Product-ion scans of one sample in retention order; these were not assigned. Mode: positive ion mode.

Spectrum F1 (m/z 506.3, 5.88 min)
80.3 22
109.1 20
162.1 24
184.0 66
195.0 18
200.1 20
255.0 25
270.2 20
278.2 21
282.2 54
300.2 100
301.2 30
301.3 19
306.0 18
318.2 18
344.2 98
345.3 18
352.8 20
430.3 20
437.1 24
462.2 26
504.2 21

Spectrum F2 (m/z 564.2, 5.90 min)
62.9 31
63.6 33
82.2 29
104.1 26
105.1 26
143.4 26
146.9 85
147.0 61
184.0 100
195.0 32
327.8 34
330.8 30
359.2 53
359.5 37
362.2 32
369.0 26
446.8 27
504.1 26
505.1 46
506.1 43
507.1 43
547.4 30

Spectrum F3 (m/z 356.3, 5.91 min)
49.6 19
97.1 19
106.1 37
111.1 23
126.3 25
142.1 19
187.0 20
192.8 20
212.9 18
225.3 20
229.1 23
248.9 20
263.1 25
275.6 22
291.4 18
295.3 18
307.9 22
338.3 38
339.3 19
344.2 19
354.3 32
356.3 100

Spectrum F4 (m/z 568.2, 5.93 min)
103.3 11
104.1 14
125.0 8
138.6 9
147.0 9
183.5 9
184.0 100
184.1 8
206.9 8
298.8 8
302.3 9
309.1 7
343.8 10
348.5 12
362.2 8
380.2 8
397.9 8
421.1 8
455.4 9
469.1 8
480.1 9
507.1 12

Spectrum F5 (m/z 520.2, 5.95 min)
54.2 14
67.5 12
85.3 14
89.7 14
125.0 23
135.0 15
147.0 15
148.8 15
152.0 14
170.2 14
184.0 100
184.1 15
185.0 35
223.1 15
261.1 17
330.4 12
342.9 16
382.8 14
440.1 13
441.1 15
460.7 14
502.2 13

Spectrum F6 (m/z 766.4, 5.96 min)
100.3 19
104.1 18
107.1 20
139.9 16
155.9 16
180.5 19
184.0 100
185.0 24
208.0 18
319.1 16
377.2 16
436.9 22
437.1 37
438.1 23
438.2 20
459.3 17
469.7 20
501.3 20
514.8 18
553.4 20
585.4 19
652.0 21

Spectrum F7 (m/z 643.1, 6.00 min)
73.8 17
81.9 18
105.1 12
105.6 13
109.6 12
119.1 12
157.1 12
161.1 13
175.1 13
199.1 12
283.0 100
284.0 16
329.1 14
357.0 15
361.2 25
366.3 13
378.2 13
413.8 13
420.1 15
453.6 14
560.8 12
643.1 12

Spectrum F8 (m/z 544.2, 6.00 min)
104.1 8
117.3 11
133.1 8
149.0 10
183.9 8
184.0 100
276.1 9
283.4 9
292.4 10
304.4 9
325.5 10
346.2 10
348.4 9
385.2 10
389.3 12
395.4 10
427.1 9
432.1 10
449.0 9
483.2 10
494.4 10
501.2 10

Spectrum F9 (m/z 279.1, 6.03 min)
57.1 100
67.9 89
96.1 74
97.0 65
120.5 81
135.7 65
138.9 66
140.5 71
149.0 71
184.0 97
192.9 71
193.0 66
196.4 81
199.9 78
219.1 78
221.1 80
236.9 71
241.0 74
243.5 94
247.1 94
252.9 80
253.9 74

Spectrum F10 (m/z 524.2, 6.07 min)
61.1 12
90.6 10
95.1 10
99.4 10
105.0 11
120.9 20
135.1 20
164.0 26
171.1 10
184.0 100
184.1 13
195.0 11
227.2 10
295.6 10
361.2 43
362.2 14
381.7 11
383.2 20
385.2 12
394.8 10
481.2 20
482.2 12

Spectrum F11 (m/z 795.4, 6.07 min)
48.6 18
90.5 22
105.1 24
184.0 47
219.5 23
253.4 23
301.1 24
302.8 24
339.9 20
361.2 19
402.2 18
466.0 18
514.4 22
518.3 19
535.0 18
543.7 18
544.2 17
601.3 23
601.6 27
632.1 20
696.1 23
795.4 100

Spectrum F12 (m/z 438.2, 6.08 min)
88.6 51
171.0 39
175.1 38
178.0 43
185.5 55
187.1 42
194.5 47
202.9 41
220.9 38
225.2 38
266.2 100
284.3 41
295.0 40
303.1 45
325.1 60
329.1 46
348.1 51
351.3 64
364.2 44
367.1 38
387.8 39
403.1 49

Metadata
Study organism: Bryozoans and Tunicates
Mass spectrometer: maXis
Preparation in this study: Extracted with ethyl acetate and methanol; UPLC-MS/MS on a Bruker maXis qTOF.
Study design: Benthic interaction samples (mostly bryozoans and tunicates) were collected from ARMS plates in Moorea.
Sample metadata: setting: ARMS plates, Moorea, Pacific Ocean; extract: ethyl acetate and methanol; method: UPLC-MS/MS qTOF maXis
Dataset: Moorea Interactions 2014 UPLC-MS/MS qTOF Maxis
